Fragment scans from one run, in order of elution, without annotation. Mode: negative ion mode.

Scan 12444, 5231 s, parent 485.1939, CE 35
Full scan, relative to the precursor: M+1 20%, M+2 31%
175.064  100%
311.249  23%
313.249  28%
339.178  56%
355.202  70%
357.387  27%
399.013  52%
400.144  21%
417.049  33%
418.128  20%

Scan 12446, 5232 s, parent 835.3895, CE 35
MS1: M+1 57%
490.462  15%
698.171  26%
731.778  14%
749.688  18%
775.615  22%
779.556  19%
789.282  21%
790.676  100%
791.651  24%
813.638  45%

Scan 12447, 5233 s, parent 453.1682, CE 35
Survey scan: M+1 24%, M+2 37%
174.945  68%
313.297  7%
337.315  3%
339.283  11%
355.342  34%
357.143  4%
399.038  15%
407.355  100%
417.103  9%
435.286  8%

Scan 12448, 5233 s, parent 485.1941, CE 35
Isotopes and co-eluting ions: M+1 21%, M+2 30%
175.063  100%
313.221  25%
339.152  77%
355.276  60%
356.412  32%
357.306  22%
399.063  53%
399.985  28%
417.156  50%
418.090  21%

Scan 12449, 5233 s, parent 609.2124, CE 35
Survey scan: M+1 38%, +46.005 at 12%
445.227  38%
471.266  100%
473.388  4%
487.233  3%
489.141  44%

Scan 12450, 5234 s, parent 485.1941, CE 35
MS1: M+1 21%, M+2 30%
175.019  100%
339.259  23%
340.244  34%
355.274  44%
356.269  40%
398.974  27%
400.115  37%
416.951  27%
418.169  28%
469.482  30%

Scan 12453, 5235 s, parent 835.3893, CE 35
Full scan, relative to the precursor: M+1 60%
483.288  11%
506.106  17%
571.472  13%
613.408  13%
655.472  10%
739.576  10%
775.100  12%
790.616  100%
800.475  12%
818.306  28%

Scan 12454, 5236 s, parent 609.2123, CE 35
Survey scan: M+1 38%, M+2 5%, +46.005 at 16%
445.236  42%
471.305  100%
473.309  4%
487.252  4%
489.253  45%

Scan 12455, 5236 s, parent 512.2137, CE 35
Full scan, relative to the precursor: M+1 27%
210.098  41%
275.023  23%
339.010  20%
354.758  36%
358.372  26%
451.770  46%
466.196  100%
467.965  66%
490.197  40%
494.174  73%

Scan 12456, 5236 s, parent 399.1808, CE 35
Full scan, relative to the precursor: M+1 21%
209.106  6%
299.230  4%
325.154  5%
327.234  6%
337.355  7%
339.293  9%
351.396  7%
353.211  15%
355.321  100%
371.185  9%

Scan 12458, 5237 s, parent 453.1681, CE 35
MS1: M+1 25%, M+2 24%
175.069  92%
311.273  8%
313.269  9%
339.266  17%
355.302  45%
357.348  7%
399.097  22%
407.384  100%
417.224  8%
434.852  5%

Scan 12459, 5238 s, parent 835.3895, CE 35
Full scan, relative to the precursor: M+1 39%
343.311  14%
547.749  33%
621.375  15%
663.505  24%
666.795  14%
789.743  39%
790.531  100%
803.399  18%
804.114  24%
818.309  67%

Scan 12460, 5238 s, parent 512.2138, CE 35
386.205  32%
408.921  28%
451.062  31%
452.250  49%
464.334  51%
465.545  24%
468.403  47%
493.302  49%
494.251  100%
497.346  26%

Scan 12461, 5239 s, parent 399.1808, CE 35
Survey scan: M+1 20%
209.044  9%
299.339  4%
313.309  5%
325.265  7%
337.362  6%
339.148  12%
353.268  11%
355.248  100%
363.950  4%

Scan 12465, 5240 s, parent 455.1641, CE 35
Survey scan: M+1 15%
175.054  100%
311.291  9%
339.214  20%
355.315  52%
357.279  12%
399.107  15%
408.311  31%
409.321  27%
417.145  13%
437.118  7%

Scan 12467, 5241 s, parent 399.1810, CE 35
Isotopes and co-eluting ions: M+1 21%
209.057  4%
299.193  4%
308.988  6%
325.289  7%
327.165  6%
339.273  8%
353.273  8%
355.280  100%
381.441  11%
382.175  5%

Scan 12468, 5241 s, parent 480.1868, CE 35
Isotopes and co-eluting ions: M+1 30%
174.969  40%
312.698  21%
398.831  29%
417.262  72%
433.481  46%
435.366  64%
443.446  31%
451.377  20%
461.374  100%
462.266  63%

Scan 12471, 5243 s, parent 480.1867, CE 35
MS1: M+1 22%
174.949  26%
281.354  100%
282.334  11%
313.048  4%
339.185  7%
355.214  10%
417.212  8%
433.248  12%
434.330  22%
461.337  5%

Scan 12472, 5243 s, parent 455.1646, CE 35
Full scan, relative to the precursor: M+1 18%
174.953  100%
175.984  10%
313.272  8%
339.283  11%
355.255  37%
356.320  14%
399.036  18%
400.156  9%
408.453  29%
409.379  9%

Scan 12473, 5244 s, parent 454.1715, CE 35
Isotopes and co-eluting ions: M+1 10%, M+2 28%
174.976  100%
175.964  16%
339.298  12%
340.342  8%
355.242  28%
356.273  18%
399.073  17%
400.176  9%
407.375  34%
408.373  18%

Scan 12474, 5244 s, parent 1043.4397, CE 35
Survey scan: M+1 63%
316.993  18%
491.145  25%
543.337  44%
548.965  18%
741.495  47%
783.783  22%
785.379  68%
801.390  100%
981.010  19%
999.651  21%

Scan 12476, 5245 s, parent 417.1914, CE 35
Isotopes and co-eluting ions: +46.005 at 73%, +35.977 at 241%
297.201  100%
299.249  83%
311.275  14%
313.193  15%
339.234  13%
355.135  61%
357.195  35%
371.383  12%
373.283  59%
399.028  54%

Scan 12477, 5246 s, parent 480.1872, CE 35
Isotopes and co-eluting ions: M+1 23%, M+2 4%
175.026  100%
282.290  56%
339.260  36%
355.269  86%
399.019  86%
417.039  61%
433.420  68%
434.386  48%
461.547  60%
462.475  24%

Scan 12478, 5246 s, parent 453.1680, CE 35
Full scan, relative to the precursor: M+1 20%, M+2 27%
175.012  100%
176.099  13%
339.184  12%
355.288  37%
356.278  12%
357.228  9%
399.076  15%
408.374  21%
409.416  11%
417.127  7%

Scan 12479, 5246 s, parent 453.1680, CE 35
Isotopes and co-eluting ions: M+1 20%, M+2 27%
174.979  100%
176.115  15%
339.210  10%
355.221  22%
356.222  27%
399.046  12%
400.043  12%
407.372  34%
408.298  15%
417.135  7%

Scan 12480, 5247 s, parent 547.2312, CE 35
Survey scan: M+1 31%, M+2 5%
175.064  100%
313.243  38%
339.273  51%
355.372  35%
357.292  22%
399.149  35%
417.177  45%
501.220  34%
509.190  21%
532.961  23%

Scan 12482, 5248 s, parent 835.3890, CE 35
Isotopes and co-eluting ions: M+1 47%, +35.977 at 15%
383.304  36%
413.478  46%
705.064  66%
773.242  100%
788.767  92%
789.581  88%
790.356  92%
816.559  57%
817.633  74%
826.551  73%

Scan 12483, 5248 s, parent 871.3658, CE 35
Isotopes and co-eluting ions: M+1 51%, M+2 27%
497.251  66%
745.746  49%
752.653  80%
759.812  79%
771.580  52%
778.923  100%
783.730  69%
820.793  94%
825.345  72%
840.547  58%

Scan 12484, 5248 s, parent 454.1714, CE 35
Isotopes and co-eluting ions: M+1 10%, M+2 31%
174.977  100%
176.027  23%
314.265  8%
340.235  14%
355.280  19%
356.286  49%
399.008  8%
400.126  22%
407.321  18%
408.354  14%

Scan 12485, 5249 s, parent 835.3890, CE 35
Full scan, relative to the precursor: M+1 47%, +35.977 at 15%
304.271  14%
420.825  11%
506.164  67%
507.064  20%
757.590  11%
764.835  12%
777.288  20%
790.676  100%
791.744  36%
819.336  17%

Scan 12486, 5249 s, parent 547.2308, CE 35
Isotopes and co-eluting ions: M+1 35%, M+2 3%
174.986  100%
312.905  41%
337.058  27%
339.342  87%
345.416  28%
355.367  67%
416.905  61%
503.261  25%
509.308  51%
529.310  28%

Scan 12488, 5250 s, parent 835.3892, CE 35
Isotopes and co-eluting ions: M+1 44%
504.715  43%
529.399  39%
653.212  49%
717.709  37%
755.216  54%
788.951  47%
789.635  100%
791.099  43%
816.494  87%
817.288  72%

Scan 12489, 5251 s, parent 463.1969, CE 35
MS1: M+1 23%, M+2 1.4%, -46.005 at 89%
295.335  55%
313.251  18%
339.208  29%
369.230  12%
398.961  54%
417.264  51%
428.374  15%
444.767  20%
445.464  66%
447.388  100%

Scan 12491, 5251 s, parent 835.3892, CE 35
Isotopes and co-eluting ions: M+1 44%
383.977  20%
506.222  100%
507.236  42%
683.427  20%
757.260  20%
791.632  72%
793.015  29%
800.169  23%
801.659  67%
819.129  54%

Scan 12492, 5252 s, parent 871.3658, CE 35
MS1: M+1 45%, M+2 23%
507.347  100%
540.534  36%
577.071  45%
674.476  43%
733.457  77%
744.222  38%
814.560  69%
827.300  100%
838.103  41%
848.705  82%

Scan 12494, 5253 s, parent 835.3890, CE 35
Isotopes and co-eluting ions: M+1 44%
363.428  35%
439.331  86%
643.313  44%
689.808  100%
755.454  36%
756.994  77%
775.159  51%
788.808  50%
799.302  80%
817.003  63%

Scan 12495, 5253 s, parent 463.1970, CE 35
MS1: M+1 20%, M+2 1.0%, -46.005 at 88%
209.019  13%
277.311  18%
295.313  98%
339.341  48%
369.347  13%
398.981  63%
416.954  60%
445.374  90%
447.296  100%
448.513  16%

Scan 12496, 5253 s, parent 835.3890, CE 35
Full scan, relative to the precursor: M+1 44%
391.145  30%
478.442  15%
506.185  100%
507.078  83%
653.315  13%
746.656  21%
790.823  31%
793.517  18%
800.157  14%
819.475  35%

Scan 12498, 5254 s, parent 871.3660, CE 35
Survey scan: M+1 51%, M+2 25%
337.101  37%
496.477  36%
583.279  24%
611.393  48%
650.359  34%
751.351  91%
791.962  68%
811.708  100%
826.558  68%
842.532  67%

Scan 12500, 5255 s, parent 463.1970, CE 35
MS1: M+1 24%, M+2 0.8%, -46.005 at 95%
175.002  46%
295.338  100%
339.263  45%
355.323  33%
399.027  53%
416.961  69%
445.511  43%
446.503  12%
447.344  100%
448.477  14%

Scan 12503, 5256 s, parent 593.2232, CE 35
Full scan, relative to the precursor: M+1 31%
299.127  74%
324.218  100%
387.461  38%
481.176  32%
519.583  41%
524.010  37%
557.493  31%
561.228  50%
575.936  33%
577.498  57%

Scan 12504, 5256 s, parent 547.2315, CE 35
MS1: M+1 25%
175.041  70%
339.325  80%
341.246  33%
356.919  34%
369.355  26%
399.134  100%
416.757  43%
473.149  47%
503.149  37%
509.012  62%

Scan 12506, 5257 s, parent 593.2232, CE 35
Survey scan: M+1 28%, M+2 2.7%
175.092  25%
267.054  16%
313.111  31%
371.281  16%
483.377  33%
485.287  28%
558.796  14%
565.351  16%
574.988  100%
575.656  26%

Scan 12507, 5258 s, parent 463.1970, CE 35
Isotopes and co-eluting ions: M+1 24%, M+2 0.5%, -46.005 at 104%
174.889  25%
295.341  65%
340.317  28%
418.027  40%
421.002  29%
445.376  44%
446.530  27%
447.434  100%
448.432  30%
449.470  20%

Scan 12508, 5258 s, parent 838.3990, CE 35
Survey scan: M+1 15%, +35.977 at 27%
367.399  31%
480.436  38%
506.584  100%
508.230  93%
765.966  30%
778.450  82%
790.862  30%
802.523  74%
815.450  42%
820.408  68%

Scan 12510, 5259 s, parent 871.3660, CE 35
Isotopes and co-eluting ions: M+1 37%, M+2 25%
502.322  100%
531.065  29%
632.527  44%
719.268  43%
777.514  72%
801.222  45%
829.623  57%
842.549  86%
853.128  63%
855.272  97%

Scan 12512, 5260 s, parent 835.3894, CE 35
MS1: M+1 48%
299.175  9%
339.131  100%
355.347  47%
417.205  17%
506.046  24%
593.014  9%
688.370  9%
747.420  13%
791.292  13%
816.944  15%

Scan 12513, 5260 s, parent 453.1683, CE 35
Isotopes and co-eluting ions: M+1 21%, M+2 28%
174.984  100%
313.330  8%
339.256  15%
355.251  46%
357.224  8%
369.232  4%
381.338  5%
399.183  16%
407.334  9%
417.126  7%

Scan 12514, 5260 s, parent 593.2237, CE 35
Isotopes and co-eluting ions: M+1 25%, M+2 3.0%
284.346  83%
298.881  70%
337.159  72%
359.272  92%
401.315  41%
506.245  96%
549.445  100%
557.453  75%
558.157  45%
575.449  45%

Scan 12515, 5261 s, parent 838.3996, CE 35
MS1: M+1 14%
506.303  65%
507.382  58%
508.204  71%
647.379  44%
775.896  41%
783.820  41%
801.230  48%
819.188  100%
820.361  34%
821.409  40%

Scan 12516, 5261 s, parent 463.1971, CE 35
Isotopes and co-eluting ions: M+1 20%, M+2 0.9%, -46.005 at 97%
174.982  27%
295.234  100%
340.298  27%
400.088  28%
407.427  22%
418.019  31%
446.176  53%
447.321  98%
448.811  24%
449.496  33%

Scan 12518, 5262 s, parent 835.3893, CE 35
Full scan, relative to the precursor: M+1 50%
339.184  100%
355.183  21%
357.076  8%
398.948  30%
416.706  12%
417.312  26%
506.104  32%
816.650  61%
817.305  9%
818.548  10%

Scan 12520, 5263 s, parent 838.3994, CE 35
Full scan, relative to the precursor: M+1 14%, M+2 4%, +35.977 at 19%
319.255  14%
327.184  19%
354.316  15%
441.456  9%
495.558  22%
506.310  22%
508.098  100%
587.546  11%
667.601  12%
792.047  55%

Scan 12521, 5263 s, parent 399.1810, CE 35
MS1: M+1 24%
209.015  7%
311.323  6%
325.265  7%
327.198  9%
337.203  4%
339.305  7%
355.210  100%
369.131  4%
381.325  4%

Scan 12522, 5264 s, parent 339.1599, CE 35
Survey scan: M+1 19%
207.065  4%
267.257  19%
295.204  100%
311.195  28%

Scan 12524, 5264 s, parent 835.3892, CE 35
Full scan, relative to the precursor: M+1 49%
339.174  89%
355.292  28%
381.302  15%
399.208  41%
417.081  77%
506.108  76%
799.953  15%
816.063  34%
816.888  100%
817.578  20%

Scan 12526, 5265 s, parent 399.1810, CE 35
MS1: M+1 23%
209.142  5%
311.301  3%
325.247  6%
327.147  5%
337.319  5%
339.214  6%
355.334  100%
369.203  4%
381.321  4%

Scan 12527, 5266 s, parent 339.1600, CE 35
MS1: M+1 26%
207.128  4%
267.195  20%
295.214  100%
311.304  27%

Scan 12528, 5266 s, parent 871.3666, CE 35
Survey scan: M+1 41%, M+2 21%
451.174  57%
453.319  42%
476.937  81%
545.325  63%
564.635  36%
621.267  57%
640.509  87%
806.543  100%
812.251  65%
855.026  79%

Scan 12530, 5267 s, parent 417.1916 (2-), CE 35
273.235  9%
297.206  100%
299.340  75%
311.268  6%
313.316  11%
325.216  8%
355.316  28%
357.247  23%
373.365  33%
399.184  37%

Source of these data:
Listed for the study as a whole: Petroselinum crispum, blank sample
Acquired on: LTQ-FT (Thermo Fisher Scientific)
Run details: cultivar: Paramount; treatment: cultivation shelf grown, 15N labeled; tissue: root; organism: Petroselinum crispum
Dataset: LC-MS analysis of parsley
